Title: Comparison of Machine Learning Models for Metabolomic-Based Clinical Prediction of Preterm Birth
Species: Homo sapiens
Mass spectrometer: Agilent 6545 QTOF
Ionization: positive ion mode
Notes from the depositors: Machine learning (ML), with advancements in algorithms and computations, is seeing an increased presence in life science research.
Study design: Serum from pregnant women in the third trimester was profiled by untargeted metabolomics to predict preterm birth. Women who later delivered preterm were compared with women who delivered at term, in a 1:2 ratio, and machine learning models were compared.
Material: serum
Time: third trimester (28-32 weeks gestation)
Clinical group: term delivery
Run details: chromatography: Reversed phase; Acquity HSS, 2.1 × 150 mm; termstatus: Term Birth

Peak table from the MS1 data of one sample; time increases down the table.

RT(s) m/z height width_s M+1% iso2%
79 209.089 7.8e2 8 - -
79 235.997 4.5e2 7 - -
79 337.041 1.8e3 12 - -
79 162.018 7.9e2 8 - -
79 242.138 7.1e2 7 - -
79 130.526 6.0e2 9 - -
80 159.063 1.5e3 7 - -
80 197.089 1.4e3 7 - -
80 269.185 9.6e2 8 - -
81 231.084 2.5e3 10 - -
81 243.083 1.0e3 9 - -
81 111.020 4.7e2 7 - -
81 201.073 9.7e2 17 - -
81 213.036 4.6e2 5 - -
82 174.118 6.0e2 3 - -
83 200.090 5.7e2 10 - -
83 321.016 5.2e2 72 - -
83 262.096 4.4e2 8 - -
83 156.036 1.9e3 15 - -
83 215.069 1.2e3 6 - -
83 238.013 1.2e3 16 - -
83 87.100 2.7e3 8 - -
83 217.104 1.6e3 8 - -
83 233.033 4.6e2 12 - -
84 140.041 1.6e3 13 - -
84 85.498 8.8e2 15 - -
84 199.058 1.8e3 19 - -
84 259.025 1.1e3 14 - -
84 202.060 6.4e2 13 - -
84 286.044 5.4e2 39 - -
84 174.019 5.3e2 6 - -
85 269.054 3.2e3 30 - -
85 136.048 4.5e2 13 - -
85 94.017 7.1e2 13 - -
85 94.504 1.9e3 17 - -
85 191.972 7.5e2 67 - -
86 98.984 4.9e2 18 - -
87 146.974 4.7e2 17 - -
88 107.523 6.7e2 5 - -
88 177.041 4.6e2 5 - -
88 379.051 4.5e2 3 - -
88 188.000 1.3e3 16 - -
88 133.535 8.1e2 5 - -
88 147.031 4.4e2 14 - -
88 137.019 8.3e2 72 - -
88 218.103 4.8e2 13 - -
88 179.057 4.5e2 5 - -
89 117.054 2.9e3 5 - -
89 131.001 2.1e3 40 - -
89 219.017 1.2e3 5 - -
89 213.110 5.3e2 9 - -
89 239.020 5.2e2 9 - -
89 120.014 5.2e2 13 - -
89 280.023 4.5e2 4 - -
89 66.004 2.2e3 73 - -
89 311.065 1.3e3 5 - -
90 211.069 9.8e2 5 - -
90 228.084 1.5e3 9 - -
90 224.128 7.4e2 7 - -
90 175.060 4.9e2 4 - -
90 208.058 4.5e2 3 - -
91 215.089 1.8e3 7 - -
91 277.147 9.7e2 10 - -
91 249.028 7.9e2 6 - -
91 185.079 5.2e2 9 - -
91 215.053 2.4e3 7 - -
91 162.998 6.3e2 5 - -
91 334.092 9.9e2 5 - -
92 186.149 6.1e2 9 - -
92 213.123 8.1e2 7 - -
92 176.029 7.5e2 6 - -
92 165.054 1.5e3 13 - -
92 327.190 1.2e3 11 - -
93 136.075 2.7e3 13 - -
93 272.055 4.9e2 5 - -
93 196.096 6.7e2 7 - -
93 272.086 5.4e2 5 - -
93 228.123 1.2e3 7 - -
93 119.049 6.7e2 11 - -
93 327.095 6.3e2 7 - -
93 354.142 5.4e2 7 - -
94 149.019 1.6e3 6 - -
94 229.067 1.4e3 25 - -
94 262.059 5.5e2 8 - -
94 123.044 9.3e2 13 - -
94 108.530 6.1e2 6 - -
94 232.026 5.2e2 6 - -
94 230.138 4.8e2 6 - -
94 147.044 5.1e2 17 - -
95 154.084 1.2e3 6 - -
95 176.066 2.6e3 7 - -
95 100.076 6.4e2 8 - -
95 217.154 5.8e2 4 - -
95 204.058 5.0e2 18 - -
95 393.189 4.8e2 3 - -
96 109.076 2.3e3 5 - -
96 163.047 7.6e2 7 - -
96 365.141 1.1e3 9 - -
97 242.100 6.7e2 14 - -
97 258.095 4.7e2 6 - -
97 190.108 8.2e2 7 - -
98 232.129 2.1e3 7 12 -
98 98.060 1.8e3 6 - -
99 138.052 2.6e3 5 - -
99 215.139 1.0e3 6 - -
99 289.150 1.1e3 6 - -
99 87.019 5.8e2 58 - -
99 178.010 4.7e2 40 - -
101 186.055 8.0e2 6 - -
101 251.136 8.9e2 8 - -
101 241.068 5.4e2 5 - -
102 150.052 3.0e3 13 - -
102 247.105 7.5e2 10 - -
102 218.138 7.1e2 8 - -
102 277.125 4.5e2 7 - -
102 88.075 7.6e2 6 - -
103 246.206 8.8e2 8 - -
103 225.123 5.0e2 7 - -
104 204.123 1.0e3 9 - -
104 193.997 1.2e3 120 - -
104 102.001 7.6e2 5 - -
104 96.044 4.5e2 4 - -
104 289.089 2.7e3 5 13 -
104 284.110 5.8e2 10 - -
104 323.064 5.4e2 7 - -
105 172.096 3.3e3 4 - -
105 165.060 8.1e2 5 - -
105 186.082 6.2e2 7 - -
105 253.068 6.0e2 5 - -
105 146.118 5.1e2 6 - -
105 175.060 1.7e3 4 - -
106 162.036 1.1e3 6 - -
106 229.087 8.5e2 7 - -
106 237.035 8.5e2 6 - -
106 363.226 5.4e2 17 - -
106 198.148 2.1e3 4 - -
106 155.068 1.7e3 6 - -
106 226.144 1.1e3 11 - -
107 166.048 6.5e2 9 - -
107 197.079 5.6e2 6 - -
107 314.120 5.3e2 16 - -
107 198.989 5.8e2 37 - -
107 214.077 4.4e2 10 - -
108 133.051 9.8e2 6 - -
108 227.052 4.4e2 11 - -
109 184.060 1.0e3 7 - -
109 192.102 4.9e2 7 - -
109 282.190 4.5e2 7 - -
110 90.948 1.2e3 131 - -
110 77.513 6.4e2 32 - -
110 206.042 6.3e2 7 - -
110 254.161 1.2e3 8 - -
110 179.079 9.6e2 9 - -
110 188.128 6.0e2 9 - -
110 344.132 1.8e3 6 - -
110 151.096 1.1e3 6 - -
110 130.526 4.7e2 24 - -
111 203.139 8.6e2 5 - -
111 242.139 7.3e2 8 - -
111 264.120 5.2e2 10 - -
111 95.026 6.6e2 7 - -
112 235.048 1.4e3 8 - -
112 147.052 6.5e2 9 - -
114 247.114 5.5e2 6 - -
114 143.067 2.2e3 7 - -
114 255.084 1.2e3 8 - -
114 275.109 7.7e2 10 - -
114 259.078 7.5e2 9 - -
115 293.147 2.4e3 6 - -
115 187.057 1.6e3 7 - -
115 75.010 1.4e3 74 - -
115 152.069 9.4e2 20 - -
115 157.047 9.3e2 6 - -
115 212.128 4.4e2 4 - -
115 116.016 1.3e3 6 - -
116 124.544 5.6e2 10 - -
116 189.123 4.4e2 5 - -
116 210.074 2.1e3 7 - -
116 223.105 1.7e3 8 - -
116 149.037 4.4e2 6 - -
117 171.020 2.1e3 7 - -
117 196.094 1.9e3 7 - -
117 100.076 1.2e3 11 - -
117 90.091 9.9e2 11 - -
117 269.185 1.2e3 8 - -
118 181.058 1.2e3 7 - -
118 72.937 1.2e3 78 - -
118 217.038 5.3e2 7 - -
118 231.084 3.1e3 7 - -
119 139.033 2.0e3 7 - -
119 159.076 6.1e2 6 - -
119 167.031 3.1e3 8 - -
120 189.013 1.2e3 9 - -
120 124.990 4.5e2 4 - -
120 170.051 1.6e3 6 - -
120 246.206 8.5e2 7 - -
120 277.058 7.4e2 6 - -
120 187.084 5.0e2 5 - -
120 113.523 1.4e3 8 - -
120 223.082 4.8e2 6 - -
